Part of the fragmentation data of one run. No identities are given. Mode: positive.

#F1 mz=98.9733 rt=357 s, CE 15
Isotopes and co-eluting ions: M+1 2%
#MZ | rel_int
64.6748 | 100
66.4694 | 33
73.0912 | 21
81.9715 | 38

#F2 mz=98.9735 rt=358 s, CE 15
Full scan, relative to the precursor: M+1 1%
#MZ | rel_int
66.6984 | 100
70.2171 | 65
72.4442 | 64
86.0468 | 73
87.4228 | 68
89.1395 | 59
95.0012 | 45

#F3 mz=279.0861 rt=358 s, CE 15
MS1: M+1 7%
#MZ | rel_int
68.9875 | 10
91.0543 | 6
107.0021 | 7
154.0739 | 11
155.9048 | 14
184.0375 | 14
201.0401 | 100
202.0495 | 10
208.0684 | 8
279.0839 | 68

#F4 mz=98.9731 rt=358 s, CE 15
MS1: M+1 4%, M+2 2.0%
#MZ | rel_int
56.0981 | 74
61.4635 | 100
77.3057 | 35
86.4131 | 33
88.6524 | 40
89.2415 | 67

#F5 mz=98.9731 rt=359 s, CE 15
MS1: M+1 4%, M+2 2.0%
#MZ | rel_int
74.9186 | 100
76.9602 | 86

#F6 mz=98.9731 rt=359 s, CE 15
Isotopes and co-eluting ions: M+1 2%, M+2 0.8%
#MZ | rel_int
58.5309 | 81
59.2054 | 33
59.9116 | 22
71.1129 | 28
71.1277 | 100
72.5668 | 33
73.1463 | 23
73.9324 | 56

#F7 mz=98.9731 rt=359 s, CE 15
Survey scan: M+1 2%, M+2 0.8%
#MZ | rel_int
60.8224 | 100

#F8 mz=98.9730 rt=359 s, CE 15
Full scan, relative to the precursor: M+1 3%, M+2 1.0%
#MZ | rel_int
58.0125 | 81
66.0555 | 48
73.9456 | 100
75.9054 | 90

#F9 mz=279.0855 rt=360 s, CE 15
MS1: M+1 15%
#MZ | rel_int
129.0662 | 7
133.0146 | 8
171.0312 | 11
172.0254 | 5
173.0479 | 12
201.0412 | 100
201.7887 | 7
202.0440 | 9
250.2030 | 6
279.0870 | 73

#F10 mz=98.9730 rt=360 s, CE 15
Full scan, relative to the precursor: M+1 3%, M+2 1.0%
#MZ | rel_int
65.2039 | 100

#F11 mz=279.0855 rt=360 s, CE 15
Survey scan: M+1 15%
#MZ | rel_int
128.0618 | 24
154.0743 | 11
171.0265 | 11
173.0483 | 25
181.0283 | 13
201.0362 | 24
201.0421 | 100
203.0480 | 12
260.9061 | 22
279.0855 | 80

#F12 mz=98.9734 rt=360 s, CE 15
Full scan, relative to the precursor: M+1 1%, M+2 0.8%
#MZ | rel_int
57.4879 | 27
58.0418 | 30
62.4847 | 36
71.2752 | 31
75.3790 | 23
79.7905 | 19
79.8602 | 39
83.8372 | 100
92.9249 | 77

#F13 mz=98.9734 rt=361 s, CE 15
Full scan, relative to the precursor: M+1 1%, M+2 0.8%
#MZ | rel_int
92.8259 | 100
96.8937 | 82

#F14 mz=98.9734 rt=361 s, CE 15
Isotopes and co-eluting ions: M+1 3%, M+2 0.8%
#MZ | rel_int
54.9110 | 58
77.8815 | 57
79.8963 | 45
86.8832 | 100
90.9745 | 28
94.9840 | 84

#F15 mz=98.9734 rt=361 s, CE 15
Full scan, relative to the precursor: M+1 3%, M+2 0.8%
#MZ | rel_int
83.7322 | 100

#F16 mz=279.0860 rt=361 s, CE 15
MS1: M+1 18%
#MZ | rel_int
77.0392 | 6
128.0579 | 10
171.0303 | 10
172.0397 | 7
173.0494 | 8
183.0345 | 5
201.0415 | 100
202.0437 | 6
225.0097 | 7
279.0854 | 51

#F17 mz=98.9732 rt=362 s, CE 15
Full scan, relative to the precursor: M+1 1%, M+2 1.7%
#MZ | rel_int
54.0146 | 81
54.1520 | 100
54.2462 | 56
57.1501 | 44
95.4950 | 71

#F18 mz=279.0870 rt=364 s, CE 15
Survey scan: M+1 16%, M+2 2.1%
#MZ | rel_int
122.9983 | 3
128.0591 | 4
129.0589 | 4
154.0838 | 5
173.0478 | 7
183.0347 | 4
201.0412 | 100
201.1859 | 6
202.0421 | 7
279.0838 | 30

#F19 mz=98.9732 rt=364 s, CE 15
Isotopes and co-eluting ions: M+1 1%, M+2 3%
#MZ | rel_int
51.3277 | 27
59.1347 | 66
61.1834 | 22
82.2562 | 26
83.4853 | 35
96.7520 | 100
96.8389 | 98
96.9421 | 37

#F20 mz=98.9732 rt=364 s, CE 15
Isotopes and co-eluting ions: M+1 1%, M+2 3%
#MZ | rel_int
58.1252 | 79
84.4830 | 100

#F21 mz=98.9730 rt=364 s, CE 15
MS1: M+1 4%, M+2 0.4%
#MZ | rel_int
53.0217 | 100
72.2067 | 40
74.1496 | 44
79.3717 | 84

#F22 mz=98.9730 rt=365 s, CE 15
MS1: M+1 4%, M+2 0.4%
#MZ | rel_int
68.6140 | 100

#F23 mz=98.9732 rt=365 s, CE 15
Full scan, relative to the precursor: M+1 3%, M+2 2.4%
#MZ | rel_int
51.1640 | 53
56.4771 | 100
78.4824 | 75
81.2184 | 32
92.4043 | 36
96.4285 | 94

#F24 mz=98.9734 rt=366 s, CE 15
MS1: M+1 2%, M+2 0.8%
#MZ | rel_int
51.7537 | 46
63.3461 | 100
65.3338 | 25
70.1268 | 72
70.7250 | 36
72.6764 | 62
96.1111 | 48

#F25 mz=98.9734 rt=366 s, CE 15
#MZ | rel_int
64.0250 | 100
69.0436 | 51
82.0836 | 78
93.9304 | 26

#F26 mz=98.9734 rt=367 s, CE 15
#MZ | rel_int
58.1199 | 100

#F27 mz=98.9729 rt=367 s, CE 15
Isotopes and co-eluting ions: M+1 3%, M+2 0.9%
#MZ | rel_int
52.3475 | 47
58.7465 | 35
74.1098 | 77
86.5053 | 19
87.9114 | 100

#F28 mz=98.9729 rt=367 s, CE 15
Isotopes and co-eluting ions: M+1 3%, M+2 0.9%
#MZ | rel_int
55.9146 | 33
56.7140 | 61
78.5399 | 100

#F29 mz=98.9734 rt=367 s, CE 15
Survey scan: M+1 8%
#MZ | rel_int
61.0334 | 100
66.9495 | 72
82.9693 | 60
89.8735 | 72

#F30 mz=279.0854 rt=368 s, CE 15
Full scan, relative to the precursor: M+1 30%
#MZ | rel_int
77.0401 | 7
133.0179 | 16
153.0635 | 10
155.0834 | 8
171.0305 | 11
172.0329 | 8
200.1204 | 10
201.0422 | 100
205.9201 | 13
279.0881 | 48

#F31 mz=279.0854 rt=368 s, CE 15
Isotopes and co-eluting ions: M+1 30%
#MZ | rel_int
128.0611 | 7
171.0304 | 8
173.0459 | 8
183.0312 | 9
189.7944 | 10
201.0410 | 69
201.0902 | 8
202.0452 | 10
202.8562 | 5
279.0884 | 100

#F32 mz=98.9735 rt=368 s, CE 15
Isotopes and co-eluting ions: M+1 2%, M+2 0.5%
#MZ | rel_int
59.6763 | 100
60.4048 | 56
68.2073 | 56
68.9231 | 61
76.5506 | 95

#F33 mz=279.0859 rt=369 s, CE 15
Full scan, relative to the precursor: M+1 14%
#MZ | rel_int
77.0371 | 25
128.0590 | 20
154.0737 | 19
171.0219 | 15
173.0443 | 26
196.0752 | 16
201.0383 | 67
201.0440 | 100
274.0237 | 17
279.0843 | 48

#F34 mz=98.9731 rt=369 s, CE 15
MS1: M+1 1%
#MZ | rel_int
62.2200 | 41
72.8533 | 100
74.5975 | 23

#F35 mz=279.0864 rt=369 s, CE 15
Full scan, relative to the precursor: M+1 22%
#MZ | rel_int
165.8697 | 7
171.0321 | 10
173.0487 | 12
183.0307 | 14
186.7850 | 11
201.0416 | 96
219.0552 | 11
239.2747 | 6
274.2528 | 6
279.0894 | 100

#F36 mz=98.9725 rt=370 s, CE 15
#MZ | rel_int
54.8932 | 23
66.2870 | 100
69.2818 | 36
88.7437 | 24

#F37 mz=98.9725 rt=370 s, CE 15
#MZ | rel_int
85.0267 | 100

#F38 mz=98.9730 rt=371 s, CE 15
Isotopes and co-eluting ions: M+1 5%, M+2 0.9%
#MZ | rel_int
50.7486 | 47
53.8269 | 34
66.8154 | 100
70.4418 | 89
86.6850 | 87
87.6060 | 49
88.4115 | 34
92.8499 | 51

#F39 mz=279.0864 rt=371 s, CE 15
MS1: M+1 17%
#MZ | rel_int
111.0374 | 8
121.0086 | 9
128.0591 | 22
152.0591 | 11
171.0326 | 27
188.0206 | 9
198.9697 | 11
201.0410 | 100
244.2013 | 13
279.0889 | 78

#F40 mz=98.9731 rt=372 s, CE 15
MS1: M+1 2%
#MZ | rel_int
52.3190 | 100
53.3596 | 51
63.2764 | 13
74.5148 | 16
86.7047 | 47
87.8432 | 48
93.9498 | 25
96.4736 | 30

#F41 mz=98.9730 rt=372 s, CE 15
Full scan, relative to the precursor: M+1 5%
#MZ | rel_int
50.8680 | 10
64.3417 | 100
66.1988 | 28
68.8739 | 36
79.6893 | 23
81.4336 | 18
82.8035 | 28
90.7470 | 19

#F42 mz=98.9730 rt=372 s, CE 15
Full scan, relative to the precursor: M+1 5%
#MZ | rel_int
98.3277 | 100

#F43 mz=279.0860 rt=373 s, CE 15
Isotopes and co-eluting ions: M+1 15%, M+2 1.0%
#MZ | rel_int
115.0514 | 4
128.0603 | 7
155.0798 | 13
196.0553 | 5
201.0422 | 100
202.0437 | 12
240.9877 | 5
246.1518 | 6
267.0811 | 8
279.0881 | 71

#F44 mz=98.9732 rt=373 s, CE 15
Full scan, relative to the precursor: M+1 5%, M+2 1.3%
#MZ | rel_int
51.7260 | 65
52.5707 | 74
53.4026 | 60
63.7693 | 85
69.1650 | 50
75.3753 | 40
83.2936 | 58
90.2755 | 62
93.8353 | 35
95.0939 | 100

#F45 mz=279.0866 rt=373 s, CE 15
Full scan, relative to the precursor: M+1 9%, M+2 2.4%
#MZ | rel_int
153.0648 | 12
171.0264 | 6
173.0443 | 14
184.0343 | 13
201.0412 | 100
201.2519 | 12
202.0488 | 11
228.0673 | 7
240.9821 | 7
279.0863 | 95

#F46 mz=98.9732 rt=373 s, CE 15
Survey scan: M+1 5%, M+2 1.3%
#MZ | rel_int
54.3831 | 100

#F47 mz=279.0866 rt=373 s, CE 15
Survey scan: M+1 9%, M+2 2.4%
#MZ | rel_int
77.0365 | 10
95.0044 | 9
128.0589 | 23
152.0606 | 12
171.0294 | 6
176.1257 | 12
183.0283 | 15
183.0352 | 5
201.0422 | 100
279.0878 | 52

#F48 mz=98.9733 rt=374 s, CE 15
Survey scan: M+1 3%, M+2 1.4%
#MZ | rel_int
51.6215 | 100
66.7457 | 66
70.3556 | 100
85.2964 | 55
96.0824 | 52
96.5583 | 97

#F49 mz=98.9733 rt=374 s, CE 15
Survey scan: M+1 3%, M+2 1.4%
#MZ | rel_int
96.2046 | 47
96.2414 | 53
96.3266 | 100

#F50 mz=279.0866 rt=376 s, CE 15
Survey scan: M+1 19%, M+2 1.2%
#MZ | rel_int
169.0145 | 5
171.0324 | 13
173.0507 | 7
174.0574 | 16
183.0292 | 6
194.9527 | 5
201.0405 | 75
201.0502 | 12
219.1476 | 4
279.0865 | 100

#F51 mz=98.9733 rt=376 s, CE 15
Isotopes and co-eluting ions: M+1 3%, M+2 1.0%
#MZ | rel_int
51.2089 | 20
58.4628 | 59
63.5683 | 22
69.9367 | 15
75.1793 | 100
87.0186 | 31

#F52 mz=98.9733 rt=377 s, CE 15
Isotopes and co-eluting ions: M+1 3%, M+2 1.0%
#MZ | rel_int
88.0383 | 100

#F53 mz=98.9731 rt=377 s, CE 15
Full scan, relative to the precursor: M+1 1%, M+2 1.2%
#MZ | rel_int
68.1946 | 59
75.2121 | 59
81.3914 | 85
88.5455 | 39
94.4329 | 100
95.8087 | 41

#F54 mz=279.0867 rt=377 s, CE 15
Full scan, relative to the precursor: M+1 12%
#MZ | rel_int
93.0542 | 11
97.9907 | 9
156.8966 | 12
159.0267 | 11
171.0294 | 13
183.0316 | 25
201.0405 | 100
202.0419 | 16
244.0315 | 14
279.0867 | 90

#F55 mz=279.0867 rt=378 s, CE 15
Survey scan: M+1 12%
#MZ | rel_int
133.0150 | 10
164.0674 | 6
171.0280 | 8
173.0416 | 5
173.0478 | 10
183.0325 | 40
201.0406 | 73
201.0470 | 24
202.0468 | 22
279.0852 | 100

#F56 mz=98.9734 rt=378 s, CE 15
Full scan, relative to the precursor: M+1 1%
#MZ | rel_int
54.4051 | 87
60.7908 | 49
65.5566 | 58
68.8831 | 47
78.0293 | 100
84.5339 | 49
96.1442 | 91

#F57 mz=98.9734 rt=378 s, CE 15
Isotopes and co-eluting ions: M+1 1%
#MZ | rel_int
77.7338 | 100

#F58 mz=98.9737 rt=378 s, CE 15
#MZ | rel_int
52.2590 | 67
57.1163 | 60
57.7697 | 100
61.5295 | 42
65.3133 | 31
65.5531 | 44
76.8492 | 50
85.2318 | 75
87.6104 | 71
96.4892 | 50

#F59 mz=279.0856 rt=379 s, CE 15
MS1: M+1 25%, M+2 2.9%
#MZ | rel_int
125.0116 | 9
129.0687 | 11
153.0658 | 11
170.9092 | 9
183.0344 | 9
201.0441 | 98
202.0443 | 17
207.1220 | 10
257.7500 | 14
279.0889 | 100

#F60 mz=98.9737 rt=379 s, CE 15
#MZ | rel_int
56.3305 | 100

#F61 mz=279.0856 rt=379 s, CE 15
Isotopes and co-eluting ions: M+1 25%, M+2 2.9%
#MZ | rel_int
121.0173 | 9
154.0727 | 19
170.0246 | 10
171.0303 | 40
173.0479 | 23
191.1015 | 10
201.0408 | 100
202.0457 | 12
275.7559 | 12
279.0857 | 87

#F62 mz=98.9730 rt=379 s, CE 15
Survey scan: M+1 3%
#MZ | rel_int
50.9801 | 42
72.0968 | 58
84.9998 | 100
96.9421 | 58

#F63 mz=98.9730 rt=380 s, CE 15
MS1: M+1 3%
#MZ | rel_int
59.7208 | 100
78.3678 | 100

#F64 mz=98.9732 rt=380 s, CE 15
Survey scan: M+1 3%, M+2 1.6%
#MZ | rel_int
60.8334 | 21
63.4109 | 34
66.2237 | 31
77.4237 | 20
96.3710 | 100

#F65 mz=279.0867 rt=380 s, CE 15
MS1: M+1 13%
#MZ | rel_int
77.0350 | 4
136.8909 | 4
152.9127 | 4
159.0754 | 8
171.0306 | 11
198.0803 | 5
201.0412 | 100
202.0433 | 6
225.0694 | 10
279.0849 | 48

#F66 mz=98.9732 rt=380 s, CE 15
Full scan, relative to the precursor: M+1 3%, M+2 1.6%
#MZ | rel_int
55.5660 | 100

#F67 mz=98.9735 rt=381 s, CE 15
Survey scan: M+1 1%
#MZ | rel_int
50.5843 | 24
59.3106 | 41
61.1193 | 26
63.8653 | 100
68.2279 | 41
73.0522 | 49
83.4367 | 51

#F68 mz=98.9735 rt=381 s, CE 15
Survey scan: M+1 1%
#MZ | rel_int
93.4882 | 100

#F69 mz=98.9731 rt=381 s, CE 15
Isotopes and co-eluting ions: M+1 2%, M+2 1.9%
#MZ | rel_int
57.9251 | 50
61.0108 | 38
64.9563 | 44
67.9758 | 47
70.8787 | 34
73.9049 | 100

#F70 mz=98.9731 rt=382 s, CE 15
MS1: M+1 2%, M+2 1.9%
#MZ | rel_int
61.7111 | 100

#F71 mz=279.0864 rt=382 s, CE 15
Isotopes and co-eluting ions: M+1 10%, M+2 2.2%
#MZ | rel_int
153.0455 | 8
173.0445 | 5
174.0495 | 7
175.0519 | 7
184.0411 | 6
198.9722 | 6
201.0411 | 100
202.0432 | 19
202.0494 | 6
279.0868 | 69

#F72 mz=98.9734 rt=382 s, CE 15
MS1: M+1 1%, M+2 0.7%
#MZ | rel_int
55.9887 | 100
56.3645 | 10
57.6122 | 9
64.0552 | 10
64.7512 | 13
76.7274 | 17
80.3885 | 30
89.1230 | 16
94.8038 | 11

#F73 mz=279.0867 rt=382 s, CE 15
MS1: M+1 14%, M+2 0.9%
#MZ | rel_int
77.0369 | 5
98.9762 | 9
171.0500 | 11
183.0289 | 7
183.0341 | 5
201.0403 | 83
202.0446 | 8
207.1226 | 6
228.1959 | 8
279.0861 | 100

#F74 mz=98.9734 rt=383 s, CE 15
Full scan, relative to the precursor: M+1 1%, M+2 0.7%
#MZ | rel_int
65.3915 | 100

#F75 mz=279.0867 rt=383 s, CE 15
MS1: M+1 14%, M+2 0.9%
#MZ | rel_int
105.9949 | 4
128.0594 | 5
129.0712 | 6
148.0370 | 7
153.0651 | 8
162.0834 | 5
171.0279 | 7
183.0289 | 10
201.0417 | 100
279.0885 | 33

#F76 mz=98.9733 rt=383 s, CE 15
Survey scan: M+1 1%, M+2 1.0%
#MZ | rel_int
52.0530 | 47
67.2962 | 34
70.3556 | 27
73.2743 | 35
75.1249 | 23
76.4537 | 41
79.1379 | 100
79.7878 | 47
81.1298 | 22
96.3190 | 28

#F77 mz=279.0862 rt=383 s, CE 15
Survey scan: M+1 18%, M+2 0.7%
#MZ | rel_int
77.0369 | 7
149.0842 | 8
152.0591 | 12
153.0688 | 8
179.0148 | 10
184.0353 | 13
201.0411 | 100
202.0437 | 8
262.1442 | 8
279.0830 | 39

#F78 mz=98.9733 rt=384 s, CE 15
#MZ | rel_int
56.6760 | 67
62.0870 | 100
71.4773 | 33
79.2834 | 88
85.8248 | 40

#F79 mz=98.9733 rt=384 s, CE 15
#MZ | rel_int
72.3300 | 100
79.7785 | 51

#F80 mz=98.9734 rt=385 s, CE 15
#MZ | rel_int
59.0222 | 51
59.3634 | 35
67.7908 | 42
70.5893 | 69
75.6621 | 29
76.5575 | 32
85.7187 | 100
97.2741 | 42

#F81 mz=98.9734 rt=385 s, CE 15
#MZ | rel_int
73.5867 | 100

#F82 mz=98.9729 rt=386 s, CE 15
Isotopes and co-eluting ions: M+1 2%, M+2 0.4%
#MZ | rel_int
50.4787 | 100
66.7040 | 84
69.5549 | 71
70.9894 | 52
77.2354 | 24
84.2260 | 38
85.5326 | 59
93.1222 | 44

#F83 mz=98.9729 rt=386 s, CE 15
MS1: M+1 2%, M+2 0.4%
#MZ | rel_int
78.5540 | 100

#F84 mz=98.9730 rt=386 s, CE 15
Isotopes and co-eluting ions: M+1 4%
#MZ | rel_int
51.3862 | 39
51.7465 | 61
64.4788 | 42
66.7615 | 39
67.1324 | 100
83.0453 | 86
85.3900 | 47

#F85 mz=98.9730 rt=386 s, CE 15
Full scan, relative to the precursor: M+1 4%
#MZ | rel_int
96.2740 | 100

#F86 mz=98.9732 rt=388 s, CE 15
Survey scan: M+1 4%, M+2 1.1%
#MZ | rel_int
86.1606 | 100

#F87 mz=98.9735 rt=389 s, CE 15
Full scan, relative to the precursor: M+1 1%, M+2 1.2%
#MZ | rel_int
54.2734 | 32
70.6194 | 33
74.2014 | 29
74.6806 | 42
76.8955 | 59
89.7824 | 100
96.2849 | 70

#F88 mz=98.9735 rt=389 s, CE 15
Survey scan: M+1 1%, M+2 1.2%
#MZ | rel_int
98.9725 | 100

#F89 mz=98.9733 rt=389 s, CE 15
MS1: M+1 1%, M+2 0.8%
#MZ | rel_int
50.0465 | 24
53.7574 | 96
70.7118 | 100
75.8452 | 48
82.9762 | 76
83.6311 | 48
88.5236 | 29
93.3517 | 27
94.4832 | 47

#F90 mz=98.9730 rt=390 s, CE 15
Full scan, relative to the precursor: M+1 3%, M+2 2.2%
#MZ | rel_int
50.7169 | 53
51.8860 | 36
53.7468 | 42
55.3886 | 100
64.9832 | 84
66.0405 | 42
67.3376 | 98
80.2735 | 42

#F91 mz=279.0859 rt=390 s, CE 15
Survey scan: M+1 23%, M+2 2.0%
#MZ | rel_int
122.9970 | 5
134.9001 | 5
147.0326 | 4
173.0474 | 7
184.0338 | 6
201.0410 | 100
202.0433 | 14
205.1159 | 7
209.0888 | 6
279.0878 | 41

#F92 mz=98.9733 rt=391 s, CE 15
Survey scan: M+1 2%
#MZ | rel_int
67.8248 | 36
69.6843 | 64
79.9065 | 48
80.4246 | 67
92.9683 | 100

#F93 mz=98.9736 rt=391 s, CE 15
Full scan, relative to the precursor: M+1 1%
#MZ | rel_int
50.1442 | 100
64.5870 | 48
83.0526 | 36

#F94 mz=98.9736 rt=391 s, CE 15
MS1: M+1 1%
#MZ | rel_int
74.2715 | 100

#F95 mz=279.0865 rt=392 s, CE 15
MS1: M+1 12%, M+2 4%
#MZ | rel_int
153.0660 | 6
171.0292 | 7
172.0339 | 7
173.0455 | 10
183.0286 | 5
201.0413 | 100
202.0464 | 7
219.1833 | 6
279.0824 | 31
279.0905 | 23

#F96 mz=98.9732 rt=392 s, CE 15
#MZ | rel_int
52.3586 | 54
63.1614 | 38
72.2583 | 72
92.4721 | 100

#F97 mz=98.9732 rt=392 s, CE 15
#MZ | rel_int
60.6319 | 100

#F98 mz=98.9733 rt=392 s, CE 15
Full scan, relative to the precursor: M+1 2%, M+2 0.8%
#MZ | rel_int
53.5753 | 24
57.8466 | 41
82.0752 | 34
82.2855 | 100
84.8738 | 18
85.1077 | 17

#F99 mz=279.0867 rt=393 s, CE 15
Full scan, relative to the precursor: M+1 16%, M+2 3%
#MZ | rel_int
129.0688 | 4
153.0660 | 8
171.0270 | 9
171.0315 | 11
173.0449 | 5
195.8624 | 4
201.0418 | 100
202.0423 | 5
202.1179 | 4
279.0851 | 29

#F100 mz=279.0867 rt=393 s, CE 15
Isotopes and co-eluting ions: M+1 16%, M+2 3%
#MZ | rel_int
95.0025 | 3
106.0601 | 5
154.0735 | 3
175.0571 | 8
183.0301 | 8
201.0426 | 100
202.0431 | 10
249.1137 | 4
260.9018 | 2
279.0843 | 16

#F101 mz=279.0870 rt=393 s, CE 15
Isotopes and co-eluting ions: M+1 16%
#MZ | rel_int
122.9967 | 12
128.0576 | 10
183.0994 | 9
184.0737 | 35
194.1107 | 15
200.0260 | 17
201.0412 | 100
241.8489 | 35
274.1151 | 12
279.0857 | 96

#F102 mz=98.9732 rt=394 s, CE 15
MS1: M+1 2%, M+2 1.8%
#MZ | rel_int
52.4456 | 37
82.3940 | 100
84.3929 | 27
92.8887 | 26

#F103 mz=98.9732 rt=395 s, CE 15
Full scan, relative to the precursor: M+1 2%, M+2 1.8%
#MZ | rel_int
52.6024 | 100

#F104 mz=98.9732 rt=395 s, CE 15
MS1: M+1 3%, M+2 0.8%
#MZ | rel_int
51.5908 | 75
54.9470 | 40
72.2493 | 100
76.5238 | 76
76.7935 | 39
79.4905 | 40
80.8331 | 51
84.3662 | 36
94.7085 | 56
96.3968 | 34

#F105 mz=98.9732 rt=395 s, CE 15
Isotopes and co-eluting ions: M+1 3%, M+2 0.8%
#MZ | rel_int
95.0023 | 100

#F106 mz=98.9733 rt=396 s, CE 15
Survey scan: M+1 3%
#MZ | rel_int
55.5143 | 17
56.0624 | 24
66.5727 | 25
70.4298 | 18
75.5359 | 100
88.5167 | 24
90.3152 | 50

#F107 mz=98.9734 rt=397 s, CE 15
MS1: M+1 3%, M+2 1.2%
#MZ | rel_int
53.8254 | 38
55.9724 | 60
60.2127 | 77
63.7362 | 72
76.4625 | 43
90.2825 | 25
90.9162 | 100
91.6119 | 35

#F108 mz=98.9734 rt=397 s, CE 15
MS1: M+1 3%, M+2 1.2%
#MZ | rel_int
68.6130 | 100
68.6350 | 83

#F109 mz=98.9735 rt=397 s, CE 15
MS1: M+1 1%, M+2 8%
#MZ | rel_int
50.8919 | 29
62.3503 | 62
72.3400 | 100
75.1420 | 30
75.7381 | 94
76.3574 | 29
81.7710 | 43
85.4917 | 62
89.1250 | 45
91.5963 | 40

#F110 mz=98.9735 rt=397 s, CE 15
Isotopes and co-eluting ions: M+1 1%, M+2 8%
#MZ | rel_int
70.4665 | 59
84.9911 | 100
91.8327 | 81

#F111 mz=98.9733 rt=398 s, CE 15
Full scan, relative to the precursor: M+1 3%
#MZ | rel_int
55.9020 | 21
72.4042 | 22
75.2852 | 26
80.2562 | 14
80.7012 | 41
90.1414 | 100

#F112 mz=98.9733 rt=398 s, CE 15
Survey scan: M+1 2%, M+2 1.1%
#MZ | rel_int
54.9373 | 22
63.6682 | 24
66.0451 | 68
66.4147 | 46
68.4528 | 32
69.6079 | 100
82.7163 | 40

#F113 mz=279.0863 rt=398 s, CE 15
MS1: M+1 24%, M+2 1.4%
#MZ | rel_int
77.0366 | 8
129.0638 | 4
129.0687 | 16
133.0193 | 5
183.0315 | 5
201.0412 | 100
202.0453 | 8
223.9814 | 7
271.8880 | 5
279.0862 | 43

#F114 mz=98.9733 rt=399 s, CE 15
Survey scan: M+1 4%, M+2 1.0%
#MZ | rel_int
62.0652 | 34
66.9621 | 100
72.9343 | 43
90.9513 | 21
96.0867 | 21

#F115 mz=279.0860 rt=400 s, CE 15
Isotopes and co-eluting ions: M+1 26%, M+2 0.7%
#MZ | rel_int
95.0044 | 5
117.9606 | 5
148.0341 | 5
171.0292 | 13
173.0471 | 14
201.0408 | 92
201.0469 | 21
202.0433 | 11
268.8224 | 5
279.0857 | 100

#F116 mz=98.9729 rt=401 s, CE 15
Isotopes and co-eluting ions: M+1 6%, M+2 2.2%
#MZ | rel_int
51.2919 | 78
53.9517 | 74
63.6828 | 35
72.7849 | 100
81.9548 | 93
91.8401 | 35
98.9732 | 65

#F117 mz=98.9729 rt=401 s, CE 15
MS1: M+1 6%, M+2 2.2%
#MZ | rel_int
82.8003 | 75
91.2065 | 100

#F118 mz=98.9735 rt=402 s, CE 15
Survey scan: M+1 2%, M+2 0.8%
#MZ | rel_int
50.1200 | 100
55.1773 | 14
57.7436 | 18
59.2533 | 17
63.2987 | 25
64.8362 | 45
95.2635 | 13

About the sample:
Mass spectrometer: Waters SYNAPT G2-S
